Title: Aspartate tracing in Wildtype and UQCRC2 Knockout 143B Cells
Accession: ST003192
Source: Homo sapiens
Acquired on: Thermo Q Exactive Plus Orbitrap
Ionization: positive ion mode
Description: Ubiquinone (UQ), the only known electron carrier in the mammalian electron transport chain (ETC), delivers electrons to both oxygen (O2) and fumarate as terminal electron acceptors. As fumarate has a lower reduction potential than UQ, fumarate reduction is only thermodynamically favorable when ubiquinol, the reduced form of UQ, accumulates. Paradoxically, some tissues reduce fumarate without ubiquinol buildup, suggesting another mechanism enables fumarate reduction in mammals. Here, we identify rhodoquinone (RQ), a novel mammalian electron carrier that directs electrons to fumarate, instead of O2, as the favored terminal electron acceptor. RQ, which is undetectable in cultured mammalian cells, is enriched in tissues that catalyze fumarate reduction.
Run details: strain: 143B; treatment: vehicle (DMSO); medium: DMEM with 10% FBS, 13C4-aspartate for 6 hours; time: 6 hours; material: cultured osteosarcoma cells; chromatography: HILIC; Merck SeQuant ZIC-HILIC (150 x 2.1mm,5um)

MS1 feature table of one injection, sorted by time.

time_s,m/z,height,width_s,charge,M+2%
296,172.097,1.3e5,58,-,-
296,178.086,1.0e5,38,-,-
296,404.217,8.8e4,19,-,-
296,177.112,7.1e4,29,-,-
296,276.126,5.6e4,14,-,-
296,157.133,5.6e4,23,-,-
296,271.226,5.6e4,65,-,-
296,295.226,5.4e4,23,-,-
296,107.086,5.4e4,113,-,-
296,229.154,5.4e4,22,-,-
296,308.279,5.0e4,72,-,-
296,184.133,4.6e4,26,-,-
296,195.088,4.4e4,19,-,-
296,186.222,4.1e4,41,-,-
296,207.113,4.0e4,7,-,-
297,210.050,2.7e5,20,-,-
297,193.095,1.5e5,17,-,-
297,148.076,9.5e4,20,-,-
297,146.117,8.8e4,35,-,-
297,240.143,8.7e4,191,-,-
297,200.092,7.5e4,25,-,-
297,229.082,5.9e4,10,-,-
297,126.055,4.6e4,6,-,-
297,89.073,4.4e4,19,-,-
297,127.073,3.7e4,23,-,-
297,206.190,3.4e4,22,-,-
299,399.143,5.2e4,16,-,-
299,125.096,4.5e4,25,-,-
299,129.066,4.4e4,23,-,-
300,75.100,3.4e5,25,-,-
300,345.086,2.2e5,20,-,-
300,421.137,6.6e4,17,-,-
300,216.123,6.4e4,27,-,-
300,294.154,5.5e4,23,-,-
300,284.294,5.2e4,123,-,-
300,242.175,4.7e4,45,-,-
300,304.175,4.7e4,9,-,-
300,192.102,4.4e4,7,-,-
301,150.112,5.5e4,35,-,-
301,685.202,5.0e4,33,-,-
301,206.154,4.2e4,13,-,-
301,204.138,3.0e4,13,-,-
303,156.065,1.6e5,20,-,-
303,277.199,8.6e4,137,-,-
303,180.138,6.2e4,127,-,-
303,324.216,4.4e4,16,-,-
303,227.175,3.0e4,7,-,-
304,139.098,2.1e5,13,-,-
304,171.142,6.5e4,39,-,-
304,276.144,5.0e4,19,-,-
304,217.107,4.4e4,26,-,-
304,544.456,4.1e4,32,-,-
304,115.123,3.9e4,15,-,-
306,118.065,3.9e5,16,-,-
306,229.170,1.9e5,7,-,-
306,262.165,1.4e5,19,-,-
306,74.099,1.2e5,14,-,-
306,208.064,8.8e4,20,-,-
306,126.066,8.3e4,40,-,-
306,117.960,6.6e4,25,-,-
306,170.165,4.4e4,12,-,-
306,173.156,3.7e4,12,-,-
307,114.055,8.2e4,43,-,-
307,126.055,4.6e4,22,-,-
307,181.122,4.4e4,35,-,-
307,124.041,3.7e4,13,-,-
307,165.102,3.6e4,16,-,-
307,111.081,3.5e4,17,-,-
307,159.157,3.5e4,16,-,-
307,275.091,3.2e4,6,-,-
309,141.066,2.8e5,17,-,-
309,120.102,2.3e5,16,-,-
309,116.062,7.6e4,55,-,-
309,335.279,4.7e4,19,-,-
309,212.033,4.4e4,9,-,-
309,115.054,4.4e4,12,-,-
309,173.165,3.5e4,13,-,-
309,231.134,3.2e4,13,-,-
310,276.195,3.2e5,292,-,-
310,144.065,1.2e5,23,-,-
310,95.086,1.1e5,274,-,-
310,214.180,5.2e4,23,-,-
310,128.954,5.1e4,10,-,-
310,195.138,4.6e4,32,-,-
310,129.070,4.0e4,7,-,-
310,290.134,3.5e4,13,-,-
312,79.045,4.0e4,7,-,-
312,109.065,3.9e4,17,-,-
312,227.154,3.7e4,30,-,-
312,95.049,3.4e4,13,-,-
312,143.081,2.9e4,9,-,-
313,445.164,4.1e5,142,-,-
313,88.079,6.0e4,45,-,-
313,109.076,5.9e4,30,-,-
313,257.149,5.2e4,25,-,-
313,663.452,4.3e4,15,-,-
313,210.112,4.0e4,23,-,-
315,213.094,1.8e5,162,-,-
315,94.065,1.1e5,29,-,-
315,137.046,1.1e5,17,-,-
315,206.139,6.1e4,62,-,-
315,260.193,5.4e4,32,-,-
315,212.112,5.2e4,7,-,-
315,295.226,4.2e4,9,-,-
315,148.133,3.1e4,25,-,-
316,215.094,1.1e5,148,-,-
316,140.070,7.6e4,19,-,-
316,284.961,4.2e4,25,-,-
316,198.112,3.5e4,25,-,-
316,364.226,2.9e4,12,-,-
317,148.097,1.5e5,17,-,-
317,186.076,1.4e5,19,-,-
317,134.109,7.2e4,17,-,-
317,183.113,6.9e4,17,-,-
317,387.153,5.4e4,27,-,-
317,139.112,4.9e4,25,-,-
317,161.132,4.0e4,19,-,-
317,121.101,3.8e4,20,-,-
317,245.149,3.8e4,14,-,-
319,119.086,4.0e5,26,-,-
319,203.102,1.9e5,17,-,-
319,132.106,1.7e5,16,-,-
319,132.093,8.7e4,13,-,-
319,136.076,6.4e4,49,-,-
319,422.183,5.6e4,17,-,-
319,151.086,4.6e4,32,-,-
319,199.096,4.5e4,17,-,-
319,102.055,4.2e4,25,-,-
319,165.091,3.8e4,16,-,-
319,249.184,3.5e4,14,-,-
319,166.097,3.5e4,10,-,-
319,176.093,3.3e4,20,-,-
320,132.097,2.8e5,10,-,-
320,209.092,1.7e5,16,-,-
320,193.095,1.3e5,51,-,-
320,341.098,1.3e5,29,-,-
320,86.099,1.1e5,12,-,-
320,209.068,8.3e4,25,-,-
320,99.056,5.0e4,43,-,-
320,352.305,4.6e4,49,-,-
320,223.096,4.2e4,25,-,-
320,235.205,4.0e4,22,-,-
320,217.118,2.9e4,10,-,-
322,183.185,3.1e5,12,-,-
322,185.111,2.4e5,12,-,-
322,319.116,1.6e5,32,-,-
322,229.170,1.5e5,12,-,-
322,192.065,1.1e5,17,-,-
322,132.086,8.4e4,12,-,-
322,503.413,7.3e4,14,-,-
322,321.111,6.9e4,27,-,-
322,129.139,5.8e4,38,-,-
322,86.090,5.8e4,10,-,-
322,86.105,5.2e4,9,-,-
322,223.169,4.7e4,30,-,-
322,198.128,4.4e4,17,-,-
322,164.067,4.0e4,33,-,-
323,132.107,3.0e5,17,-,-
323,212.105,2.3e5,58,-,-
323,228.123,1.1e5,45,-,-
323,173.128,6.6e4,33,-,-
323,552.185,4.6e4,23,-,-
323,132.052,4.2e4,23,-,-
325,416.260,1.8e5,25,1,-
325,132.089,1.0e5,54,-,-
325,326.192,9.7e4,27,-,-
325,132.095,9.3e4,22,-,-
325,222.116,7.1e4,39,-,-
325,260.124,7.1e4,14,-,-
325,115.087,4.9e4,35,-,-
325,141.983,4.5e4,10,-,-
325,123.092,3.5e4,10,-,-
325,197.117,3.2e4,14,-,-
326,157.079,3.8e5,10,-,-
326,132.097,2.9e5,22,-,-
326,176.066,2.0e5,29,-,-
326,761.587,1.2e5,32,-,-
326,514.312,9.6e4,36,-,-
326,221.092,7.5e4,20,-,-
326,758.567,6.5e4,38,-,-
326,272.147,6.3e4,125,-,-
326,156.077,5.5e4,23,-,-
326,782.566,5.4e4,12,-,-
326,787.602,4.7e4,13,1,-
326,202.122,4.0e4,7,-,-
326,211.994,3.2e4,22,-,-
326,89.025,3.1e4,12,-,-
328,194.084,3.5e5,95,1,-
328,144.102,1.9e5,23,-,-
328,228.098,1.9e5,19,-,-
328,157.061,8.6e4,20,-,-
328,132.110,5.7e4,13,-,-
328,733.555,4.8e4,20,-,-
328,210.079,4.6e4,33,-,-
328,332.145,4.5e4,17,-,-
329,601.333,6.8e4,22,-,-
329,300.120,5.8e4,19,-,-
329,450.210,4.9e4,13,-,-
329,204.109,4.8e4,14,-,-
329,164.070,4.3e4,17,-,-
